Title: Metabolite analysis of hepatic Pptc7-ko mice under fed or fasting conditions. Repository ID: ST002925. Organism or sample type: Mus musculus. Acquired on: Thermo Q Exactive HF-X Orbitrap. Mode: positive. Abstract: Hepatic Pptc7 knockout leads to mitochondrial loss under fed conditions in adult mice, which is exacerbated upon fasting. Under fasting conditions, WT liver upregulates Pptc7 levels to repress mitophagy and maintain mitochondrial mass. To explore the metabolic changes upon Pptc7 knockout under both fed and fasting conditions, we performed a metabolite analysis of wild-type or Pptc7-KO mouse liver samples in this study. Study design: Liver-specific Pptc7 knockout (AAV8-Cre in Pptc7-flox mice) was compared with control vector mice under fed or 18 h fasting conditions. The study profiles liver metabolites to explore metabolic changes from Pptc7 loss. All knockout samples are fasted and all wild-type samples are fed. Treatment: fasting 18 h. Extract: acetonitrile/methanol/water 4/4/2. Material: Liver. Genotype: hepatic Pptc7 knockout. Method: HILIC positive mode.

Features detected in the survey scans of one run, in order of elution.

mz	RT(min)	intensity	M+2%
726.4616	7.49	3.9e5	-
140.0015	7.50	2.3e6	-
304.0073	7.50	1.5e6	-
363.9542	7.50	1.1e6	-
280.9535	7.50	9.5e5	-
784.5144	7.50	9.3e5	-
240.9750	7.50	9.2e5	-
263.0309	7.50	7.8e5	-
437.1924	7.50	6.4e5	-
379.9931	7.50	6.3e5	-
701.4084	7.50	6.0e5	-
329.0063	7.50	4.2e5	-
338.9666	7.50	4.2e5	-
382.2941	7.50	3.6e5	-
504.3260	7.50	3.4e5	-
361.2343	7.50	3.4e5	-
262.9809	7.51	4.2e6	-
190.1256	7.51	1.9e6	-
281.9513	7.51	1.9e6	-
302.1955	7.51	9.3e5	-
223.0578	7.51	9.1e5	-
202.9688	7.51	8.9e5	-
247.0034	7.51	8.3e5	-
120.9662	7.51	7.1e5	-
241.0490	7.51	5.8e5	-
351.0004	7.51	5.6e5	-
453.1664	7.51	4.5e5	-
140.9854	7.52	7.2e5	-
418.2917	7.52	5.7e5	-
240.1014	7.52	5.0e5	-
297.9254	7.52	4.2e5	-
344.9837	7.53	2.6e6	-
386.3256	7.53	2.0e6	-
392.2767	7.53	2.0e6	-
426.9865	7.53	7.1e5	-
116.0707	7.53	6.9e5	-
199.0386	7.53	5.4e5	-
278.9548	7.53	4.9e5	-
502.9727	7.53	3.9e5	-
282.9485	7.53	3.5e5	-
836.5417	7.54	3.9e6	-
812.5420	7.54	3.7e6	17
268.9978	7.54	3.6e6	-
685.4342	7.54	1.7e6	14
834.5247	7.54	9.4e5	-
858.5209	7.54	7.2e5	-
627.5328	7.54	6.4e5	-
420.9697	7.54	6.4e5	-
318.2996	7.54	6.3e5	-
811.6661	7.54	5.0e5	-
835.6639	7.54	4.9e5	-
750.5207	7.54	4.4e5	-
223.0078	7.54	4.1e5	-
202.1797	7.56	4.5e5	-
170.1284	7.57	5.6e5	-
390.2604	7.57	5.0e5	-
100.0871	7.57	4.8e5	-
256.2993	7.58	4.8e5	-
115.1231	7.59	6.7e5	-
481.2245	7.60	2.0e6	-
124.0869	7.60	9.4e5	-
358.2943	7.60	6.9e5	-
227.0764	7.60	3.9e5	-
725.5554	7.61	1.4e6	-
366.2616	7.61	1.1e6	-
389.0097	7.61	8.4e5	-
398.2407	7.61	7.0e5	-
701.5576	7.61	4.4e5	-
325.9775	7.61	4.0e5	-
342.2631	7.62	4.3e6	-
152.0564	7.62	4.5e5	-
162.1485	7.62	3.8e5	-
79.9902	7.63	1.1e6	-
155.1176	7.64	7.1e5	-
364.2448	7.64	3.7e5	-
307.0070	7.65	1.7e6	-
247.1661	7.65	1.1e6	-
433.0360	7.65	9.8e5	-
680.4787	7.65	8.6e5	-
285.0009	7.65	8.6e5	-
665.4589	7.65	7.0e5	-
708.5103	7.65	6.4e5	-
284.0032	7.65	5.6e5	-
328.0292	7.65	4.1e5	-
291.0295	7.65	3.8e5	-
650.4381	7.65	3.6e5	-
351.0330	7.66	1.9e6	-
357.0500	7.66	1.0e6	-
526.2919	7.66	9.5e5	-
370.0035	7.66	4.7e5	-
143.1177	7.67	1.0e6	-
196.1441	7.67	7.3e5	-
335.0556	7.67	4.3e5	-
291.0211	7.67	3.8e5	-
275.0471	7.68	3.3e6	-
164.9922	7.68	2.6e6	8
310.0566	7.68	1.1e6	-
502.2923	7.68	7.9e5	-
395.0593	7.68	6.9e5	-
100.0871	7.68	4.7e5	-
255.2187	7.69	2.6e6	-
179.0349	7.69	6.2e5	-
236.1753	7.69	5.9e5	-
233.9956	7.69	5.8e5	-
477.0621	7.69	5.5e5	-
472.3414	7.69	3.8e5	-
401.0765	7.69	3.5e5	-
266.0306	7.70	3.6e6	-
231.0211	7.70	3.3e6	-
509.4305	7.70	2.9e6	7
313.0239	7.70	1.3e6	-
112.0506	7.70	1.3e6	-
112.0870	7.70	9.3e5	-
250.0531	7.70	9.0e5	-
246.9951	7.70	6.2e5	-
146.1173	7.70	5.9e5	-
470.3234	7.70	5.9e5	-
225.0041	7.70	5.5e5	-
361.2728	7.70	4.0e5	-
545.4070	7.70	3.8e5	-
471.0450	7.70	3.4e5	-
111.0918	7.71	2.4e6	-
454.3883	7.71	2.2e6	-
123.1168	7.71	3.9e5	-
104.1072	7.72	2.2e6	-
107.9670	7.72	1.0e6	-
87.0921	7.72	5.0e5	-
440.3723	7.72	4.7e5	-
820.5973	7.72	4.4e5	-
452.3726	7.73	2.1e6	-
88.0761	7.73	1.4e6	-
148.9931	7.73	9.9e5	-
141.1384	7.73	4.4e5	-
468.3078	7.73	4.2e5	-
450.3568	7.74	1.0e6	-
389.2652	7.75	1.9e6	-
530.3419	7.75	1.3e6	-
464.3125	7.75	1.1e6	-
344.9838	7.75	1.1e6	-
284.9717	7.75	8.2e5	-
524.3246	7.75	7.2e5	-
367.2833	7.75	5.6e5	-
271.9723	7.75	4.2e5	-
390.3358	7.75	3.5e5	-
200.0038	7.75	3.5e5	-
112.0506	7.76	2.2e6	-
188.0539	7.76	1.9e6	-
74.0969	7.76	1.4e6	-
266.0741	7.76	1.4e6	-
528.3267	7.76	1.1e6	-
351.0008	7.76	5.5e5	-
224.1249	7.76	5.1e5	-
305.3026	7.76	4.7e5	-
522.3086	7.76	4.7e5	-
414.3570	7.77	3.7e6	-
387.2497	7.77	3.1e6	-
244.0922	7.77	1.7e6	-
444.3078	7.77	1.3e6	-
462.2968	7.77	1.0e6	-
117.0547	7.77	7.4e5	-
302.1451	7.77	6.2e5	-
228.0215	7.77	4.9e5	-
200.0225	7.77	4.3e5	-
424.9082	7.77	4.1e5	-
166.0720	7.78	3.3e6	-
300.2773	7.78	5.5e5	-
599.5473	7.78	5.4e5	-
526.2915	7.79	3.8e6	-
835.6642	7.79	2.3e6	19
74.0969	7.79	2.1e6	-
438.2972	7.79	1.6e6	-
363.2496	7.79	1.2e6	-
504.3257	7.79	9.0e5	-
548.2734	7.79	7.7e5	-
416.2756	7.79	7.7e5	-
410.3259	7.79	6.8e5	-
400.8601	7.79	6.6e5	-
236.0375	7.79	6.4e5	-
502.3108	7.79	5.8e5	-
399.8164	7.79	4.7e5	-
821.6521	7.79	4.5e5	-
95.0607	7.79	3.8e5	-
811.6668	7.79	2.5e6	-
341.2679	7.79	1.3e6	-
361.2342	7.79	1.1e6	-
299.0084	7.79	8.8e5	-
436.2818	7.79	7.0e5	-
801.6819	7.79	5.7e5	-
833.6483	7.79	5.3e5	-
339.2524	7.79	4.8e5	-
473.2637	7.80	4.0e6	-
316.2475	7.80	3.4e6	-
502.2915	7.80	2.5e6	-
323.0018	7.80	9.3e5	-
434.3113	7.80	7.7e5	-
807.6343	7.80	3.7e5	-
384.3099	7.81	2.5e6	-
418.2915	7.81	2.2e6	-
785.6509	7.81	2.0e6	-
382.2939	7.81	1.9e6	-
